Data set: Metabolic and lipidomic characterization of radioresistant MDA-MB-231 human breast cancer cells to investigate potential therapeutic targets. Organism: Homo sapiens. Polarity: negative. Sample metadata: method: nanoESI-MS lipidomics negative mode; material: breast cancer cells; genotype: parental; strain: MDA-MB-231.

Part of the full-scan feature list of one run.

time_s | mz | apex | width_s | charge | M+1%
86 | 512.1 | 2.9e3 | 9 | - | -
86 | 746.7 | 2.7e3 | 2 | - | -
86 | 1038.0 | 2.4e3 | 3 | - | -
86 | 834.5 | 3.4e3 | 6 | - | -
86 | 1041.5 | 2.7e3 | 5 | 1 | 88
86 | 640.3 | 2.7e3 | 3 | - | -
86 | 764.4 | 2.7e3 | 11 | - | -
86 | 792.5 | 2.4e3 | 6 | - | -
86 | 807.7 | 6.5e3 | 7 | - | -
86 | 538.3 | 5.5e3 | 2 | - | -
86 | 758.0 | 5.4e3 | 8 | - | -
86 | 589.2 | 4.8e3 | 6 | - | -
86 | 606.5 | 3.9e3 | 5 | - | -
86 | 819.5 | 3.6e3 | 5 | - | -
86 | 576.0 | 3.6e3 | 6 | - | -
86 | 551.1 | 2.9e3 | 2 | - | -
86 | 1039.6 | 2.8e3 | 5 | - | -
86 | 1036.2 | 2.5e3 | 3 | 1 | 96
86 | 1068.1 | 2.9e3 | 10 | - | -
86 | 832.6 | 2.8e3 | 4 | - | -
86 | 623.0 | 2.6e3 | 8 | - | -
86 | 1014.4 | 2.6e3 | 4 | - | -
86 | 630.3 | 2.5e3 | 8 | - | -
86 | 824.5 | 2.4e3 | 1 | - | -
86 | 560.2 | 6.1e3 | 8 | - | -
86 | 806.8 | 5.1e3 | 5 | - | -
86 | 792.3 | 3.3e3 | 2 | - | -
86 | 722.5 | 2.9e3 | 4 | 1 | 64
87 | 559.9 | 5.8e3 | 6 | - | -
87 | 640.0 | 4.0e3 | 4 | - | -
87 | 831.2 | 3.0e3 | 3 | - | -
87 | 507.2 | 2.4e3 | 7 | - | -
87 | 578.1 | 4.8e3 | 8 | - | -
87 | 1038.6 | 3.0e3 | 10 | - | -
87 | 549.0 | 2.6e3 | 3 | - | -
87 | 774.7 | 2.4e3 | 2 | - | -
87 | 565.8 | 6.4e3 | 4 | - | -
87 | 863.6 | 6.0e3 | 6 | - | -
87 | 595.4 | 5.3e3 | 3 | - | -
87 | 578.2 | 4.7e3 | 6 | - | -
87 | 883.6 | 2.8e3 | 4 | - | -
87 | 600.1 | 2.8e3 | 1 | - | -
87 | 509.9 | 2.7e3 | 2 | - | -
87 | 537.8 | 6.5e3 | 1 | - | -
87 | 818.5 | 6.0e3 | 7 | - | -
87 | 558.3 | 5.7e3 | 4 | - | -
87 | 590.2 | 5.2e3 | 10 | - | -
87 | 1066.7 | 3.5e3 | 10 | - | -
87 | 757.7 | 2.9e3 | 1 | - | -
87 | 820.6 | 2.8e3 | 2 | - | -
87 | 642.0 | 2.5e3 | 11 | - | -
87 | 1039.2 | 3.6e3 | 9 | - | -
87 | 581.7 | 2.9e3 | 5 | - | -
87 | 567.6 | 2.8e3 | 1 | - | -
87 | 773.5 | 2.6e3 | 4 | - | -
87 | 593.8 | 6.8e3 | 2 | - | -
87 | 612.8 | 4.4e3 | 3 | - | -
87 | 550.3 | 3.3e3 | 13 | - | -
87 | 623.2 | 2.5e3 | 4 | - | -
87 | 596.2 | 4.5e3 | 3 | - | -
87 | 775.6 | 4.2e3 | 9 | - | -
87 | 831.8 | 3.5e3 | 7 | - | -
87 | 862.6 | 2.9e3 | 4 | - | -
87 | 834.7 | 2.9e3 | 2 | - | -
87 | 634.0 | 2.4e3 | 10 | - | -
87 | 835.7 | 5.9e3 | 8 | 1 | 48
87 | 809.1 | 5.3e3 | 13 | - | -
87 | 595.0 | 4.9e3 | 7 | - | -
87 | 612.4 | 4.2e3 | 2 | - | -
87 | 834.5 | 3.8e3 | 9 | - | -
87 | 812.5 | 2.8e3 | 15 | - | -
87 | 719.6 | 2.8e3 | 6 | - | -
87 | 548.2 | 2.7e3 | 5 | - | -
87 | 732.2 | 2.4e3 | 9 | - | -
88 | 610.2 | 6.0e3 | 1 | - | -
88 | 559.6 | 5.0e3 | 5 | - | -
88 | 759.4 | 4.8e3 | 1 | - | -
88 | 613.1 | 4.6e3 | 7 | - | -
88 | 805.6 | 4.2e3 | 3 | - | -
88 | 533.4 | 3.1e3 | 7 | - | -
88 | 648.9 | 2.4e3 | 9 | - | -
88 | 596.6 | 4.1e3 | 1 | - | -
88 | 816.4 | 2.6e3 | 11 | - | -
88 | 1013.6 | 2.6e3 | 7 | - | -
88 | 865.6 | 2.5e3 | 1 | - | -
88 | 1036.6 | 2.5e3 | 15 | - | -
88 | 783.3 | 2.4e3 | 1 | - | -
88 | 568.2 | 5.4e3 | 5 | - | -
88 | 776.6 | 3.8e3 | 5 | - | -
88 | 1065.9 | 3.2e3 | 5 | - | -
88 | 593.0 | 3.2e3 | 6 | - | -
88 | 631.0 | 3.2e3 | 6 | - | -
88 | 506.9 | 2.8e3 | 4 | - | -
88 | 846.5 | 2.8e3 | 4 | - | -
88 | 1067.8 | 2.7e3 | 9 | - | -
88 | 540.4 | 2.7e3 | 1 | - | -
88 | 830.8 | 2.6e3 | 2 | - | -
88 | 1040.5 | 4.6e3 | 9 | - | -
88 | 607.3 | 4.4e3 | 3 | - | -
88 | 617.1 | 3.4e3 | 4 | - | -
88 | 774.5 | 3.3e3 | 6 | - | -
88 | 746.6 | 3.3e3 | 7 | - | -
88 | 577.6 | 3.0e3 | 1 | - | -
88 | 859.6 | 2.5e3 | 4 | - | -
88 | 813.4 | 2.5e3 | 6 | - | -
88 | 580.1 | 3.8e3 | 6 | - | -
88 | 591.4 | 3.6e3 | 3 | - | -
88 | 810.2 | 3.5e3 | 8 | - | -
88 | 1065.4 | 3.4e3 | 5 | - | -
88 | 606.1 | 3.1e3 | 7 | - | -
88 | 766.5 | 2.6e3 | 5 | - | -
88 | 597.7 | 2.5e3 | 4 | - | -
88 | 550.8 | 2.5e3 | 1 | - | -
88 | 835.5 | 6.0e3 | 10 | - | -
88 | 1040.8 | 3.0e3 | 2 | - | -
88 | 862.6 | 2.7e3 | 2 | - | -
88 | 620.2 | 2.6e3 | 3 | - | -
88 | 886.6 | 5.6e3 | 9 | - | -
88 | 557.1 | 4.6e3 | 10 | - | -
88 | 614.0 | 4.0e3 | 6 | - | -
88 | 510.2 | 3.9e3 | 6 | - | -
88 | 805.0 | 2.8e3 | 9 | - | -
88 | 762.7 | 2.7e3 | 1 | - | -
88 | 1061.6 | 2.4e3 | 8 | - | -
88 | 621.9 | 2.4e3 | 2 | - | -
88 | 1064.4 | 3.2e3 | 7 | - | -
88 | 792.4 | 3.1e3 | 10 | - | -
88 | 791.5 | 3.0e3 | 8 | - | -
89 | 758.5 | 5.2e3 | 2 | - | -
89 | 556.7 | 4.6e3 | 4 | - | -
89 | 592.1 | 4.4e3 | 10 | - | -
89 | 718.8 | 3.5e3 | 2 | - | -
89 | 549.4 | 3.1e3 | 3 | - | -
89 | 804.7 | 2.8e3 | 4 | - | -
89 | 1037.4 | 2.7e3 | 10 | - | -
89 | 596.2 | 6.0e3 | 3 | - | -
89 | 762.4 | 3.6e3 | 4 | - | -
89 | 632.9 | 3.5e3 | 5 | - | -
89 | 551.2 | 3.0e3 | 4 | - | -
89 | 631.4 | 2.5e3 | 1 | - | -
89 | 583.7 | 6.6e3 | 10 | - | -
89 | 539.0 | 6.6e3 | 13 | - | -
89 | 790.5 | 5.9e3 | 5 | - | -
89 | 616.0 | 5.8e3 | 3 | - | -
89 | 583.2 | 5.7e3 | 2 | - | -
89 | 569.2 | 3.5e3 | 7 | - | -
89 | 844.5 | 3.0e3 | 8 | - | -
89 | 599.9 | 2.9e3 | 9 | - | -
89 | 721.6 | 2.8e3 | 4 | - | -
89 | 1014.5 | 2.5e3 | 7 | 1 | 86
89 | 576.4 | 2.4e3 | 1 | - | -
89 | 612.3 | 5.4e3 | 8 | - | -
89 | 607.7 | 4.4e3 | 3 | - | -
89 | 861.6 | 4.3e3 | 6 | - | -
89 | 552.2 | 3.7e3 | 7 | - | -
89 | 618.2 | 3.4e3 | 2 | - | -
89 | 792.7 | 3.0e3 | 2 | - | -
89 | 716.6 | 3.0e3 | 4 | - | -
89 | 1068.9 | 3.0e3 | 6 | 1 | 69
89 | 773.6 | 2.6e3 | 5 | - | -
89 | 874.6 | 2.6e3 | 2 | - | -
89 | 1066.7 | 3.9e3 | 8 | - | -
89 | 597.1 | 3.8e3 | 6 | - | -
89 | 831.6 | 3.2e3 | 4 | - | -
89 | 593.3 | 3.1e3 | 4 | - | -
89 | 632.6 | 3.1e3 | 11 | 1 | 63
89 | 750.5 | 3.1e3 | 6 | - | -
89 | 549.0 | 2.7e3 | 5 | - | -
89 | 608.9 | 6.7e3 | 4 | - | -
89 | 607.0 | 5.9e3 | 18 | - | -
89 | 889.6 | 4.3e3 | 6 | 1 | 54
89 | 809.6 | 4.1e3 | 11 | - | -
89 | 590.0 | 3.6e3 | 6 | - | -
89 | 626.2 | 3.2e3 | 6 | - | -
89 | 789.3 | 5.8e3 | 10 | - | -
89 | 758.2 | 5.4e3 | 10 | - | -
89 | 819.4 | 4.2e3 | 6 | 1 | 82
89 | 598.2 | 3.2e3 | 12 | - | -
89 | 836.0 | 2.7e3 | 1 | - | -
89 | 591.2 | 3.3e3 | 4 | - | -
89 | 506.9 | 2.6e3 | 4 | - | -
90 | 509.2 | 6.6e3 | 4 | - | -
90 | 511.1 | 6.2e3 | 7 | - | -
90 | 784.4 | 3.9e3 | 1 | - | -
90 | 606.1 | 3.6e3 | 8 | - | -
90 | 837.3 | 3.1e3 | 3 | - | -
90 | 635.0 | 2.6e3 | 6 | - | -
90 | 745.8 | 2.5e3 | 2 | - | -
90 | 560.0 | 5.3e3 | 7 | - | -
90 | 534.4 | 4.0e3 | 1 | - | -
90 | 790.4 | 3.9e3 | 2 | - | -
90 | 1038.4 | 3.6e3 | 14 | - | -
90 | 577.5 | 3.1e3 | 5 | - | -
90 | 1064.5 | 2.7e3 | 3 | - | -
90 | 599.2 | 2.5e3 | 10 | - | -
90 | 835.1 | 3.8e3 | 2 | - | -
90 | 568.5 | 3.8e3 | 1 | - | -
90 | 722.5 | 3.1e3 | 8 | - | -
90 | 549.8 | 2.8e3 | 2 | - | -
90 | 805.3 | 2.8e3 | 3 | - | -
